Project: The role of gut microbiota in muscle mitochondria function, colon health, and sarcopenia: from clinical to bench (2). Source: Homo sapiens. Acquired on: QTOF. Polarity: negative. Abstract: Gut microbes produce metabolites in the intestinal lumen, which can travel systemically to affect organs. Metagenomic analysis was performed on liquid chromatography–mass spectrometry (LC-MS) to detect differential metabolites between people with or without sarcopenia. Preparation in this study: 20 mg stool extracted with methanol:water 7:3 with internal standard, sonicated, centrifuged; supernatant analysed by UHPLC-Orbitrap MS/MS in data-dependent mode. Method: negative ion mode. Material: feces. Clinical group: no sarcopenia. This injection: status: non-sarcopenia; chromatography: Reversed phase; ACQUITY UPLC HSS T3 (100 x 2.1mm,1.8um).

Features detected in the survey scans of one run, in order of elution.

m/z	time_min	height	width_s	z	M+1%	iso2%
165.913	4.60	2.7e2	6	-	-	-
380.146	4.61	6.8e2	3	-	-	-
283.967	4.61	6.1e2	17	-	-	-
319.164	4.61	4.2e2	4	-	-	-
203.887	4.61	3.0e2	8	-	-	-
257.166	4.62	8.5e2	3	-	-	-
122.894	4.62	4.2e2	19	-	-	-
119.037	4.62	3.0e2	3	-	-	-
229.144	4.62	5.6e2	77	-	-	-
166.866	4.63	4.2e2	21	-	-	-
210.950	4.63	2.9e2	10	-	-	-
254.949	4.63	2.8e2	4	-	-	-
430.124	4.64	1.2e3	3	-	-	-
178.051	4.64	6.1e2	3	-	-	-
229.062	4.64	5.9e2	3	-	-	-
403.104	4.64	5.5e2	2	-	-	-
401.090	4.64	4.5e2	3	-	-	-
363.942	4.64	2.7e2	7	-	-	-
428.109	4.65	1.2e3	3	-	-	-
315.087	4.65	9.6e2	4	-	-	-
400.114	4.65	7.6e2	3	-	-	-
135.046	4.65	6.9e2	4	-	-	-
381.107	4.65	4.0e2	2	-	-	-
201.113	4.65	3.8e2	18	-	-	-
313.071	4.66	7.9e2	4	-	-	-
203.129	4.66	4.8e2	2	-	-	-
337.119	4.66	4.5e2	2	-	-	-
444.104	4.66	3.2e2	2	-	-	-
391.139	4.67	5.0e2	3	-	-	-
117.929	4.67	3.0e2	7	-	-	-
245.895	4.67	3.0e2	6	-	-	-
173.013	4.67	3.6e2	13	-	-	-
389.121	4.68	9.7e2	3	-	-	-
385.092	4.68	6.1e2	4	-	-	-
222.832	4.68	5.6e2	19	-	-	-
119.037	4.68	2.9e2	2	-	-	-
355.141	4.69	5.0e2	7	-	-	-
729.324	4.69	3.6e2	3	-	-	-
364.159	4.70	7.9e2	3	-	-	-
258.819	4.70	4.3e2	35	-	-	-
541.206	4.70	3.4e2	2	-	-	-
727.372	4.70	3.3e2	7	-	-	-
382.161	4.71	3.1e2	3	-	-	-
239.129	4.72	7.2e2	4	-	-	-
689.283	4.72	1.3e3	5	1	37	-
676.292	4.72	4.7e2	6	-	-	-
547.327	4.72	4.4e2	5	-	-	-
647.259	4.72	4.0e2	5	-	-	-
699.351	4.72	3.7e2	2	-	-	-
692.259	4.72	3.5e2	4	-	-	-
711.263	4.72	2.9e2	4	-	-	-
625.278	4.73	1.2e3	5	1	38	-
257.129	4.73	1.0e3	7	-	-	-
691.297	4.73	1.0e3	4	1	41	-
627.289	4.73	9.1e2	5	1	47	-
545.312	4.73	6.9e2	6	1	39	-
674.277	4.73	6.5e2	6	-	-	-
629.304	4.73	5.6e2	4	-	-	-
709.249	4.73	3.9e2	6	-	-	-
623.308	4.73	3.7e2	4	-	-	-
613.298	4.73	3.2e2	3	-	-	-
380.145	4.74	1.0e3	3	-	-	-
690.244	4.74	4.7e2	6	1	70	-
445.189	4.75	1.2e3	4	1	33	-
155.108	4.75	1.1e3	4	-	-	-
611.283	4.75	5.0e2	5	-	-	-
339.108	4.77	3.3e2	3	-	-	-
259.060	4.77	8.3e2	4	-	-	-
517.316	4.77	5.8e2	3	-	-	-
376.102	4.77	3.9e2	2	-	-	-
125.061	4.78	1.2e3	3	-	-	-
417.157	4.80	8.0e2	3	-	-	-
382.161	4.80	6.9e2	3	-	-	-
495.258	4.80	5.7e2	2	-	-	-
259.182	4.81	6.7e2	4	-	-	-
357.156	4.81	3.8e2	3	-	-	-
139.113	4.81	3.5e2	3	-	-	-
355.142	4.82	3.2e2	2	-	-	-
117.929	4.82	2.4e2	4	-	-	-
453.117	4.83	5.0e2	2	-	-	-
168.888	4.83	3.1e2	9	-	-	-
443.256	4.84	8.1e2	2	-	-	-
446.204	4.84	4.9e2	3	-	-	-
470.275	4.84	4.1e2	2	-	-	-
387.184	4.85	6.5e2	3	-	-	-
389.160	4.85	4.9e2	3	-	-	-
113.097	4.86	6.9e2	33	-	-	-
376.102	4.86	5.3e2	5	-	-	-
110.984	4.86	3.6e2	3	-	-	-
210.950	4.86	3.2e2	10	-	-	-
981.014	4.86	3.1e2	3	-	-	-
445.189	4.87	1.2e3	4	-	-	-
661.286	4.87	3.9e2	2	-	-	-
122.894	4.87	3.8e2	11	-	-	-
162.805	4.87	3.1e2	7	-	-	-
261.813	4.87	2.2e2	5	-	-	-
313.108	4.88	4.7e2	4	-	-	-
281.103	4.89	4.0e2	2	-	-	-
115.077	4.90	5.5e2	22	-	-	-
193.050	4.90	4.5e2	2	-	-	-
